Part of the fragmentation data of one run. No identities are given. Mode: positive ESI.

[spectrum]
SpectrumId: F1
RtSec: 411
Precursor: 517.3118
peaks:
(175.1161,58)
(193.1239,76)
(211.1345,999)
(212.1358,109)
(221.0814,67)
(229.1424,466)
(321.1696,51)
(339.1794,90)
(340.1815,56)
(357.1924,67)
(403.2504,42)
(439.2703,68)
(440.2670,43)
(457.2939,44)
(479.2550,44)

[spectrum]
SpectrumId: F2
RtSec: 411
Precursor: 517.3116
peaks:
(175.1138,77)
(193.1207,173)
(211.1333,999)
(212.1397,128)
(221.0768,126)
(229.1431,573)
(230.1483,236)
(239.1341,79)
(247.1646,62)
(285.1095,91)
(311.2171,83)
(339.1854,149)
(357.1849,152)
(386.1855,63)
(391.2173,68)
(394.1659,65)
(399.1598,65)
(421.2643,86)
(457.2742,93)
(470.3098,67)
(479.0210,71)
(479.2498,64)

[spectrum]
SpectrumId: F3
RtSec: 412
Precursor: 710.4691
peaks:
(187.1073,44)
(194.1071,43)
(231.1745,114)
(232.1675,49)
(256.1288,209)
(257.1308,50)
(260.1275,48)
(292.2213,68)
(306.2420,999)
(307.2463,127)
(308.2403,54)
(353.6902,49)
(365.1392,191)
(366.1395,46)
(374.7110,69)
(375.2660,286)
(376.2790,90)
(393.2755,99)
(444.2888,263)
(445.2909,45)
(462.2924,267)
(463.2996,66)

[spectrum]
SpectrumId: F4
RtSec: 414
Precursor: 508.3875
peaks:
(245.1081,305)
(255.1666,505)
(264.2273,257)
(273.1739,573)
(283.1568,570)
(291.1783,302)
(301.1656,980)
(302.1774,251)
(319.1793,999)
(337.1859,476)
(353.2789,402)
(355.1938,266)
(362.1685,292)
(384.2164,253)
(397.2236,384)
(411.2432,461)
(415.2374,301)
(429.2513,270)
(439.2757,614)
(457.2795,302)
(466.3652,779)
(467.3099,286)

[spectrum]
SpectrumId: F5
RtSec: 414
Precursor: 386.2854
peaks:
(195.0706,321)
(199.0654,302)
(213.0781,268)
(217.0751,233)
(231.0869,264)
(237.1569,293)
(245.1053,183)
(256.1688,175)
(259.1195,447)
(269.2227,202)
(273.1693,304)
(281.1834,179)
(283.1567,778)
(291.1839,214)
(301.1712,999)
(319.1807,308)
(319.3257,177)
(320.1911,181)
(325.2697,235)
(326.2996,187)
(346.6860,239)
(379.2566,208)

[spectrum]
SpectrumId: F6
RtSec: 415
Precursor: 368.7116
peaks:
(211.2160,542)
(217.1482,570)
(225.0885,679)
(243.0695,438)
(256.1227,400)
(259.2420,462)
(263.1541,490)
(273.1751,405)
(276.0912,462)
(306.6975,528)
(311.6910,999)
(320.6921,528)
(321.1725,429)
(324.2145,405)
(325.1846,438)
(336.6936,410)
(344.7063,914)
(345.7187,462)
(349.2099,947)
(350.3361,415)
(359.6994,693)
(368.7113,825)

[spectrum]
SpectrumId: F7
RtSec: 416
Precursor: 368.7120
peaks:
(175.0156,308)
(198.1872,418)
(203.1633,347)
(262.1447,337)
(265.1617,430)
(311.6737,344)
(312.1742,906)
(326.1169,401)
(331.2086,466)
(337.6965,318)
(345.6912,347)
(346.2143,324)
(350.2195,379)
(355.6982,363)
(360.6962,829)
(361.2012,421)
(368.7097,999)

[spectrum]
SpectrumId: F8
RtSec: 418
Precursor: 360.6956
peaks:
(186.1460,295)
(238.1368,272)
(247.1208,337)
(266.1434,465)
(276.9895,390)
(292.1463,347)
(304.1560,452)
(304.6659,292)
(312.1897,305)
(319.1703,639)
(319.6830,265)
(333.1869,357)
(337.1758,904)
(337.6882,392)
(338.1810,325)
(340.1490,280)
(351.1931,632)
(360.6954,999)

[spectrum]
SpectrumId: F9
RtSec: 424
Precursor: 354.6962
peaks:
(175.0209,276)
(203.1789,256)
(233.0689,288)
(242.7438,290)
(249.0787,256)
(251.1407,595)
(260.1496,366)
(262.0795,261)
(265.0772,250)
(269.1506,511)
(275.1509,238)
(283.1604,593)
(305.1422,691)
(336.3224,424)
(337.3307,285)
(339.1973,871)
(340.1903,392)
(344.1468,273)
(347.1965,250)
(348.0995,235)
(354.6955,999)

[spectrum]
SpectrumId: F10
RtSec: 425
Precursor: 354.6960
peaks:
(200.2049,220)
(207.1398,204)
(225.0495,161)
(240.1947,164)
(241.1374,170)
(245.1427,181)
(251.1414,174)
(261.1629,221)
(279.2418,198)
(286.1874,155)
(295.2365,165)
(298.1465,250)
(312.1844,254)
(314.2007,155)
(321.1854,172)
(331.1569,171)
(331.2123,172)
(336.3235,257)
(339.6817,177)
(345.6985,391)
(346.1934,166)
(354.6967,999)

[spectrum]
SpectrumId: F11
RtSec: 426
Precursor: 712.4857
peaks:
(201.1235,137)
(224.1395,48)
(245.1864,105)
(270.1436,258)
(271.1574,44)
(288.1583,53)
(294.2420,999)
(295.2452,199)
(332.2202,45)
(363.2668,447)
(364.2654,112)
(375.7196,116)
(381.2712,129)
(401.2355,43)
(432.2863,259)
(433.2916,93)
(450.2968,249)
(451.2917,59)
(563.3919,57)
(654.3821,55)
(709.3932,82)
(710.4067,50)

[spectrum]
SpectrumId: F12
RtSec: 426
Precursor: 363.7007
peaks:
(227.1875,201)
(251.1420,220)
(262.1512,267)
(274.1633,212)
(275.1524,218)
(280.3026,180)
(283.1467,250)
(288.0463,241)
(298.1630,191)
(302.1625,199)
(303.2280,235)
(317.6741,233)
(318.6709,254)
(331.1549,206)
(333.3475,214)
(335.2390,193)
(339.1873,281)
(345.6909,321)
(348.1530,225)
(354.6944,999)
(355.2062,344)
(355.7012,250)

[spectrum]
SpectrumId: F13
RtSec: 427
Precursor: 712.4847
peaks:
(194.0932,117)
(201.1249,153)
(245.1839,283)
(270.1444,282)
(286.2746,179)
(287.2771,78)
(288.1608,72)
(294.2426,999)
(295.2491,205)
(355.1971,86)
(363.2650,398)
(364.2615,119)
(381.2819,118)
(386.1817,71)
(397.3059,77)
(420.2583,89)
(432.2864,345)
(450.2995,232)
(451.2992,122)
(563.3840,84)
(709.3937,86)
(710.4015,78)

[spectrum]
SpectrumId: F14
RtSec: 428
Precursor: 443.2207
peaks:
(179.0681,55)
(180.0721,65)
(184.0445,171)
(185.0441,40)
(185.0952,74)
(198.0630,129)
(202.1287,49)
(210.0581,999)
(211.0824,61)
(212.0624,41)
(223.0951,42)
(228.0688,673)
(229.0693,84)
(230.0726,44)
(247.2114,77)
(254.1930,48)
(272.0598,97)
(277.0226,48)
(317.6737,40)
(321.0547,45)
(382.2024,476)
(383.2048,103)

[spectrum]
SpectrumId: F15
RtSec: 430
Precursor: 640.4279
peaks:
(199.1069,91)
(231.1708,308)
(238.2166,134)
(244.1285,286)
(266.2124,554)
(284.2228,216)
(307.2350,149)
(317.2247,105)
(325.2509,144)
(335.2321,269)
(336.2361,130)
(353.2460,418)
(392.2527,520)
(393.2559,225)
(410.2643,999)
(411.2667,137)
(427.2895,335)
(428.2779,116)
(429.2750,81)
(463.3243,115)
(481.3350,241)
(482.3372,126)

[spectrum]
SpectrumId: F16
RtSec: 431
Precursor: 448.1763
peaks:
(404.1854,680)
(405.1880,102)
(406.1827,34)
(448.1750,999)

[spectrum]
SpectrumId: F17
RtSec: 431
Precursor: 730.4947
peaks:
(245.1868,217)
(256.1272,149)
(284.2508,121)
(294.2413,233)
(298.2354,194)
(310.2332,228)
(312.2549,999)
(313.2575,125)
(361.2524,149)
(363.2610,606)
(379.2577,160)
(381.2758,415)
(404.1837,143)
(432.2853,408)
(436.2799,177)
(448.1759,476)
(448.2763,289)
(449.1803,336)
(450.2947,631)
(466.2821,179)
(468.3057,357)
(486.3185,169)

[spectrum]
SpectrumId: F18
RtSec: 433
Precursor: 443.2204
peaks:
(184.0456,214)
(191.0203,69)
(198.0601,83)
(205.1887,52)
(210.0611,497)
(211.0575,52)
(216.1245,54)
(228.0689,321)
(229.0655,88)
(229.1583,62)
(252.0609,58)
(254.1778,168)
(256.0606,79)
(271.1011,59)
(272.0577,999)
(272.2088,57)
(273.0616,153)
(274.1612,59)
(287.0789,56)
(382.2036,290)
(383.2056,87)
(393.1885,77)

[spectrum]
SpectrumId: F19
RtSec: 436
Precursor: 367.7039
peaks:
(201.0834,261)
(230.1041,261)
(231.1127,261)
(238.0566,323)
(258.1496,284)
(269.1139,274)
(273.1535,471)
(282.1665,256)
(290.1137,310)
(304.1906,310)
(305.1360,630)
(305.2655,297)
(310.6667,999)
(311.1607,630)
(311.6714,302)
(344.7041,587)
(345.2091,282)
(347.2030,581)
(353.2011,261)
(358.6967,356)
(365.2146,569)

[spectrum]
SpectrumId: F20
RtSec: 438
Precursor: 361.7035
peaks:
(187.1182,287)
(193.1205,233)
(203.1712,245)
(210.1834,220)
(221.0994,333)
(233.1540,840)
(234.1521,360)
(238.2109,269)
(251.0771,206)
(255.2131,999)
(259.0030,218)
(274.1624,242)
(281.1450,257)
(282.1584,228)
(296.0992,213)
(296.2077,206)
(314.1757,277)
(322.6826,223)
(340.1982,291)
(343.2262,291)
(347.2834,238)
(352.6914,264)

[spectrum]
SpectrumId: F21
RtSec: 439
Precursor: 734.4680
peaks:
(193.1192,105)
(211.1331,999)
(212.1361,101)
(213.1419,114)
(229.1444,853)
(230.1447,78)
(243.1550,110)
(261.1704,193)
(262.1779,82)
(321.1726,106)
(329.2290,125)
(330.2368,72)
(339.1794,260)
(353.1986,88)
(357.1899,174)
(389.2038,71)
(421.2520,57)
(439.2683,307)
(440.2702,185)
(457.2784,301)
(458.2870,80)
(732.4555,85)

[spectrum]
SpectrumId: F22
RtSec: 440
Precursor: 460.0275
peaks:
(191.0631,237)
(192.0679,44)
(201.0516,65)
(203.0656,50)
(219.0596,125)
(231.0587,396)
(232.0632,68)
(233.0746,111)
(247.0533,999)
(248.0582,125)
(249.0553,45)
(262.0758,154)

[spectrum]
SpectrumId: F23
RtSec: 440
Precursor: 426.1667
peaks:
(167.9927,147)
(177.1017,83)
(219.0032,369)
(223.1095,75)
(234.0157,484)
(235.0068,107)
(236.0127,112)
(236.1213,81)
(246.9968,76)
(247.0393,140)
(259.1793,126)
(260.1821,78)
(262.0098,595)
(282.1542,73)
(299.0652,225)
(301.0853,160)
(302.0803,93)
(316.0928,403)
(329.0761,401)
(344.0852,999)
(345.0894,127)
(426.1706,171)

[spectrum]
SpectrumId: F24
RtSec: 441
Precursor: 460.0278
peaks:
(191.0631,376)
(192.0672,40)
(201.0465,62)
(203.0667,59)
(219.0605,144)
(231.0590,454)
(232.0599,61)
(233.0764,129)
(247.0534,999)
(248.0572,155)
(262.0760,91)

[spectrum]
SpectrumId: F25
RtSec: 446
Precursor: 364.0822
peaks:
(167.9940,234)
(179.0895,223)
(197.0975,223)
(216.0542,104)
(218.1925,149)
(219.1927,142)
(221.9804,98)
(235.1945,96)
(236.1990,999)
(237.2036,293)
(257.2265,120)
(260.0221,581)
(261.0174,238)
(284.1895,115)
(284.2695,98)
(286.0346,940)
(287.0389,128)
(297.1783,114)
(323.1090,116)
(340.3264,100)
(341.3236,102)
(364.0827,783)

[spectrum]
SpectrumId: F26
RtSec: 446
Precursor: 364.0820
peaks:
(166.9854,58)
(178.0727,73)
(179.0872,63)
(181.0579,141)
(183.1372,71)
(197.1060,61)
(218.1882,358)
(219.1697,100)
(219.2008,56)
(232.1116,64)
(236.2004,999)
(237.2062,426)
(241.2185,54)
(260.0190,279)
(286.0382,123)
(287.0394,89)
(292.1974,71)
(294.1297,63)
(329.1917,62)
(335.1041,53)
(336.3346,104)
(364.0848,274)

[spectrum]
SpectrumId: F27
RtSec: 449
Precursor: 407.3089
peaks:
(223.1373,67)
(241.1471,213)
(250.1908,83)
(259.1579,569)
(259.1927,65)
(260.1896,158)
(265.1480,100)
(269.1935,317)
(269.6986,196)
(273.1719,132)
(277.1649,192)
(278.1982,984)
(278.7010,216)
(287.2047,999)
(287.7052,173)
(291.1837,110)
(295.1846,61)
(296.2080,244)
(296.7094,61)
(297.1733,73)
(303.1390,61)
(315.1782,82)

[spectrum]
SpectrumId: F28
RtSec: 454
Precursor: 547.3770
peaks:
(178.0539,40)
(179.0373,173)
(233.0953,98)
(239.2379,74)
(256.2642,999)
(257.2658,176)
(298.2730,97)
(371.2567,51)
(388.2827,83)

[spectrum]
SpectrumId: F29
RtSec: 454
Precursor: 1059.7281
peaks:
(732.4529,999)
(733.4528,466)
(734.4600,141)

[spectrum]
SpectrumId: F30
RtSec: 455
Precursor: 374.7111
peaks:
(167.9944,262)
(184.0780,133)
(257.0811,129)
(289.1719,160)
(294.1450,135)
(302.1723,133)
(309.1775,163)
(309.6732,140)
(311.2977,126)
(318.1699,192)
(323.1896,152)
(335.6971,198)
(336.2823,132)
(336.7109,184)
(343.1956,136)
(356.1971,162)
(361.2102,147)
(366.2110,137)
(372.1740,158)
(372.2197,137)
(372.2526,197)
(374.7099,999)

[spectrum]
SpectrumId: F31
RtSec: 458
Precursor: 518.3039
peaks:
(188.1438,535)
(189.1463,92)
(195.1175,72)
(228.1028,260)
(247.1121,64)
(267.0011,74)
(287.1374,85)
(308.1978,127)
(310.1811,411)
(311.1862,118)
(313.1558,72)
(335.1844,70)
(336.2002,136)
(337.1398,67)
(367.7046,178)
(368.2028,102)
(368.7151,64)
(391.1989,119)
(412.3049,64)
(414.2425,999)
(415.2438,218)
(422.2431,68)

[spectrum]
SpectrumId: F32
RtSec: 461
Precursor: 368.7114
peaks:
(187.9970,81)
(239.0698,76)
(243.1342,78)
(275.1790,92)
(285.1627,65)
(287.6816,105)
(288.1488,76)
(289.1669,67)
(291.1617,67)
(291.2461,70)
(298.1835,86)
(302.6694,176)
(311.6735,105)
(314.1666,64)
(337.1824,71)
(339.1545,96)
(345.7052,179)
(346.7061,77)
(351.7119,83)
(359.7050,101)
(366.2422,999)
(368.7117,234)

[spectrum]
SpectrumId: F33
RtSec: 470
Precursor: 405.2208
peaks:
(205.0708,48)
(221.0942,56)
(234.1026,44)
(249.1272,999)
(250.1301,88)
(252.1317,47)
(327.1746,760)
(328.1798,205)
(405.2255,40)

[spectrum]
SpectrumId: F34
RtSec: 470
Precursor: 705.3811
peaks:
(184.0714,10)
(223.1241,10)
(232.1425,9)
(263.2437,9)
(276.2241,7)
(278.8548,8)
(283.2639,8)
(311.2930,77)
(312.2955,19)
(333.2680,8)
(376.2849,16)
(390.2145,8)
(393.2052,12)
(397.1843,18)
(463.2546,8)
(484.3166,10)
(551.2896,8)
(573.8058,13)
(574.2472,8)
(589.4553,8)
(625.3246,24)
(705.3799,999)

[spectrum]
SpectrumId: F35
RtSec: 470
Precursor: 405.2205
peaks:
(179.0860,48)
(193.1091,40)
(222.0971,40)
(234.0999,95)
(244.1227,50)
(249.1276,999)
(250.1343,63)
(315.1076,41)
(327.1756,898)
(328.1780,247)
(351.1391,46)
(384.3788,43)
(399.1580,61)

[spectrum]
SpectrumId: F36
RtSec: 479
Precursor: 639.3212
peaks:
(182.0264,181)
(254.1485,169)
(283.1077,348)
(297.1209,172)
(311.2917,221)
(313.1141,371)
(353.1801,391)
(369.1838,999)
(370.1837,195)
(377.1010,199)
(387.1920,233)
(433.1539,320)
(434.1536,237)
(506.2658,162)
(555.2563,217)
(576.4773,185)
(577.4827,175)
(582.3471,165)
(583.2552,406)
(584.2815,215)
(611.3158,515)
(639.3182,532)

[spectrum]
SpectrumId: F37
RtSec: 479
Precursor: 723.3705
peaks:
(233.0703,36)
(243.1218,23)
(248.0480,27)
(283.2527,26)
(311.2953,132)
(312.2923,48)
(358.3280,36)
(380.7206,35)
(396.1457,23)
(466.2859,30)
(489.2718,34)
(551.5075,25)
(575.3794,27)
(605.4439,29)
(628.4741,28)
(663.3564,42)
(669.4125,24)
(675.4067,27)
(687.6834,33)
(720.4559,59)
(721.4708,66)
(723.3697,999)

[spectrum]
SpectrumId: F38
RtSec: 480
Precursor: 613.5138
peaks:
(184.2059,63)
(236.2367,109)
(244.2265,76)
(253.2630,77)
(281.2569,59)
(296.2576,55)
(299.2675,61)
(341.2798,125)
(352.2808,67)
(359.2906,122)
(370.2957,121)
(535.4807,137)
(536.4833,99)
(553.4915,999)
(554.4966,420)
(555.5021,78)
(595.5049,69)
(613.5124,645)

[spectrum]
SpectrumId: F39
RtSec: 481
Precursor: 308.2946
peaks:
(166.9876,425)
(167.9979,547)
(168.0213,280)
(178.1695,245)
(191.1819,255)
(196.1821,214)
(226.2112,241)
(235.2050,165)
(256.2629,172)
(260.2462,125)
(261.1797,91)
(264.0223,187)
(273.0846,113)
(290.0927,108)
(293.1783,125)
(297.3420,177)
(306.1566,142)
(308.2986,999)

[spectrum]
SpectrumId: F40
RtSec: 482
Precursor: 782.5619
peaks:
(184.0747,999)
(201.0460,51)
(264.2321,49)
(307.2614,472)
(308.2646,126)
(330.9776,41)
(333.2318,43)
(357.2581,42)
(439.2839,51)
(466.2969,51)
(500.3100,42)
(553.9960,48)
(576.5032,41)
(707.3787,48)
(721.4675,72)
(779.4918,41)

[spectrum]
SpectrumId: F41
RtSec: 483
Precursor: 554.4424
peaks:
(241.0362,48)
(283.2609,281)
(284.2665,72)
(285.2653,64)
(311.3005,100)
(340.3214,999)
(341.3215,354)
(366.3362,114)
(386.2888,50)
(551.8403,50)
(554.4374,103)

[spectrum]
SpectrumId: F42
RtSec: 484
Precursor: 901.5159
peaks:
(173.0779,217)
(211.1325,616)
(217.1078,143)
(229.1447,362)
(255.1604,299)
(273.1700,116)
(339.1729,144)
(401.2170,999)
(402.2213,260)
(421.2552,144)
(439.2688,128)
(445.2457,513)
(446.2504,215)
(483.2993,270)
(573.2986,133)
(574.2899,112)
(629.3527,346)
(630.3593,198)
(673.3940,135)
(801.4314,108)
(848.4266,112)
(901.5139,645)

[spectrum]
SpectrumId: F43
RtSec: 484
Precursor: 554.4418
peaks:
(191.1497,47)
(253.1888,43)
(283.2620,380)
(333.2747,44)
(340.3198,999)
(341.3211,302)
(342.3173,42)
(347.2651,42)
(351.1766,48)
(366.3322,142)
(445.2788,50)
(454.9450,42)
(554.4473,117)

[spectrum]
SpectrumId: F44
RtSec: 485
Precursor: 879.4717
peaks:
(859.4965,7)
(876.5853,9)
(879.4710,999)

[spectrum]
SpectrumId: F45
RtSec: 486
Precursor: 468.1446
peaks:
(209.0950,111)
(223.1093,62)
(224.1183,47)
(260.0205,143)
(261.0245,67)
(286.0340,126)
(287.1436,134)
(311.2935,366)
(312.0539,56)
(312.2999,53)
(328.3277,74)
(364.0825,999)
(365.0851,447)
(366.0797,147)
(368.3519,791)
(369.3544,193)
(468.1461,709)

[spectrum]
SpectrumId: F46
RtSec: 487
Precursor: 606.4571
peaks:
(189.1610,57)
(191.1533,53)
(251.1981,55)
(283.2615,125)
(307.2629,999)
(308.2646,205)
(311.2923,40)
(438.3479,43)
(566.3708,45)
(603.4540,55)
(604.3792,69)
(606.4551,70)

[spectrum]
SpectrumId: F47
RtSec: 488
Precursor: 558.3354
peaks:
(180.0943,112)
(183.1149,158)
(205.0763,106)
(215.0513,162)
(238.1675,108)
(239.1443,999)
(239.2360,121)
(240.1420,310)
(242.1598,136)
(255.1420,142)
(281.1526,110)
(282.2138,127)
(284.2586,140)
(303.2261,118)
(343.2033,650)
(344.2118,266)
(346.1914,123)
(432.2576,212)
(521.3400,251)
(527.9327,129)
(555.4130,118)
(556.3699,114)

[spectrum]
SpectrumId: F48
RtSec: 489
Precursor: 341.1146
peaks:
(175.1357,46)
(226.0576,152)
(259.0362,999)
(260.0392,169)

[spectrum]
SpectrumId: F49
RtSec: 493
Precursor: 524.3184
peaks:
(181.0445,85)
(184.0802,999)
(185.0809,158)
(186.0731,58)
(191.1400,149)
(222.9581,56)
(232.0975,60)
(235.1320,67)
(245.0242,80)
(252.0874,74)
(274.1434,69)
(283.2632,287)
(323.1248,111)
(334.1787,215)
(340.1888,56)
(346.2211,98)
(371.2408,77)
(391.2042,58)
(421.2332,64)
(451.4140,82)
(468.2728,92)
(492.4772,77)

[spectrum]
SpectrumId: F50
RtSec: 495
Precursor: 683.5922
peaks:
(282.2806,999)
(283.2851,421)
(284.1152,156)
(310.2763,617)
(340.1925,217)
(340.2645,161)
(342.3027,722)
(343.3031,253)
(353.2352,198)
(364.2734,157)
(369.1813,462)
(397.2308,165)
(422.2630,185)
(464.2377,140)
(553.3575,212)
(557.2050,140)
(613.2693,490)
(669.3294,525)
(670.3385,181)
(680.4268,573)
(681.4238,240)
(681.4916,163)

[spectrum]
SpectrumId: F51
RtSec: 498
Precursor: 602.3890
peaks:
(211.1382,74)
(225.0930,130)
(239.1419,282)
(259.0856,71)
(267.1253,110)
(307.2619,92)
(331.1762,130)
(357.1082,68)
(357.2397,78)
(358.1932,94)
(369.0866,71)
(404.0994,94)
(413.2166,653)
(414.2247,201)
(421.1521,68)
(431.2211,291)
(505.3452,79)
(561.2647,70)
(584.4363,85)
(585.3603,999)
(586.3660,414)
(600.5380,70)

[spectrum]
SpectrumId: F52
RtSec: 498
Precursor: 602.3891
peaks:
(185.0854,147)
(229.1423,116)
(229.1781,86)
(239.1429,463)
(259.1339,79)
(309.2390,91)
(358.1819,73)
(360.2533,70)
(388.0603,85)
(413.2153,999)
(413.2670,68)
(414.2202,214)
(415.2200,93)
(426.2891,101)
(431.2260,160)
(435.2265,75)
(498.1553,76)
(542.3214,79)
(543.3710,105)
(585.3616,544)
(586.3705,159)
(587.3680,78)

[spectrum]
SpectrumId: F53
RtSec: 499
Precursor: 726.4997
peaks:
(231.1681,411)
(256.1302,999)
(311.2902,289)
(322.2767,403)
(323.2781,225)
(340.2852,491)
(391.2907,271)
(405.2295,225)
(409.3065,472)
(443.2473,262)
(450.3233,214)
(460.3147,480)
(478.3246,778)
(496.3492,382)
(567.4315,382)
(568.4184,302)
(581.2451,346)
(582.2480,365)
(608.3507,237)
(637.3043,363)
(659.2802,571)
(724.4169,206)

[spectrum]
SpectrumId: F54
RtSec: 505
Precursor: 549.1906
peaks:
(167.9910,249)
(170.9872,100)
(184.0445,330)
(210.0562,185)
(217.0875,101)
(224.0188,105)
(225.0201,104)
(228.0701,702)
(229.0715,107)
(269.1372,106)
(294.2372,80)
(337.1042,95)
(340.1350,77)
(377.0471,664)
(378.0499,161)
(379.0409,109)
(382.1082,92)
(391.2768,88)
(395.0550,999)
(396.0479,300)
(410.1795,111)
(415.3025,100)

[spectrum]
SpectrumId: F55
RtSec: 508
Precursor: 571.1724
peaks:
(206.0149,86)
(232.0416,70)
(295.2030,50)
(313.2043,78)
(313.2891,86)
(314.2158,75)
(317.2457,88)
(331.2136,197)
(331.3171,63)
(368.3493,76)
(369.3540,52)
(377.0479,175)
(378.1564,63)
(399.0246,456)
(400.0272,88)
(402.0249,41)
(404.1853,561)
(405.1902,170)
(568.5835,45)
(569.3873,61)
(569.5328,871)
(571.1698,999)

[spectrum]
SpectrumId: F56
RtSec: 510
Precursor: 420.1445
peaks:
(167.9933,218)
(169.0985,78)
(169.9853,79)
(180.0950,128)
(183.0809,171)
(193.0997,83)
(197.0968,187)
(198.0967,110)
(239.1424,329)
(250.2134,97)
(253.1552,763)
(254.1636,134)
(260.0204,373)
(281.1666,77)
(310.3083,109)
(316.0171,89)
(316.0816,530)
(342.0931,89)
(364.0836,999)
(365.0801,234)
(366.0807,268)
(420.1411,574)

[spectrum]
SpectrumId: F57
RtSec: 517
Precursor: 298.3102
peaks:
(200.0907,50)
(200.2108,80)
(211.1326,50)
(214.0927,64)
(229.1240,76)
(241.1434,47)
(255.1555,48)
(256.2646,894)
(257.2719,61)
(269.2640,48)
(280.3036,46)
(283.0303,49)
(283.2346,56)
(283.3373,47)
(285.0349,54)
(296.2391,52)
(296.2967,44)
(298.3080,999)

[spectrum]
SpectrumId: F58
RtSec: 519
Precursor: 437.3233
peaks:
(191.1458,184)
(199.9422,68)
(213.0040,68)
(253.1696,67)
(254.0565,40)
(261.1205,74)
(264.0435,91)
(275.1560,58)
(276.0216,61)
(301.0746,87)
(307.1614,56)
(308.2089,72)
(335.2778,65)
(337.3430,47)
(353.1367,51)
(359.1180,76)
(420.1899,59)
(433.3386,58)
(437.3257,999)

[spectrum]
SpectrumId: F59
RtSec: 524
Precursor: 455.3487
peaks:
(177.0467,78)
(181.1211,69)
(197.1489,70)
(202.1587,56)
(220.1706,74)
(233.1858,52)
(234.1864,93)
(256.0925,97)
(258.2294,85)
(263.1564,114)
(263.2343,61)
(278.2113,56)
(282.2794,101)
(296.2081,75)
(367.1260,51)
(372.2469,75)
(409.1329,63)
(417.2436,55)
(437.3349,172)
(438.3456,183)
(453.3898,80)
(455.3456,999)

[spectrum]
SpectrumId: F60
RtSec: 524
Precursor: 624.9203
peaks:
(193.0464,103)
(217.1532,63)
(255.2030,89)
(300.2880,69)
(308.1487,198)
(311.2964,700)
(312.2974,165)
(342.2043,69)
(393.1827,67)
(395.2043,69)
(410.2885,77)
(423.9123,68)
(545.2551,85)
(577.3141,80)
(605.2766,133)
(606.2696,141)
(621.3582,88)
(622.0361,327)
(622.3699,158)
(623.0402,136)
(623.2886,999)
(623.3660,228)

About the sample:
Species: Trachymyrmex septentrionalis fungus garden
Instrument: maXis
Method: C18 reversed phase, ESI, maXis Q-TOF
Material: fungus garden
Extract: dichloromethane/methanol
Title: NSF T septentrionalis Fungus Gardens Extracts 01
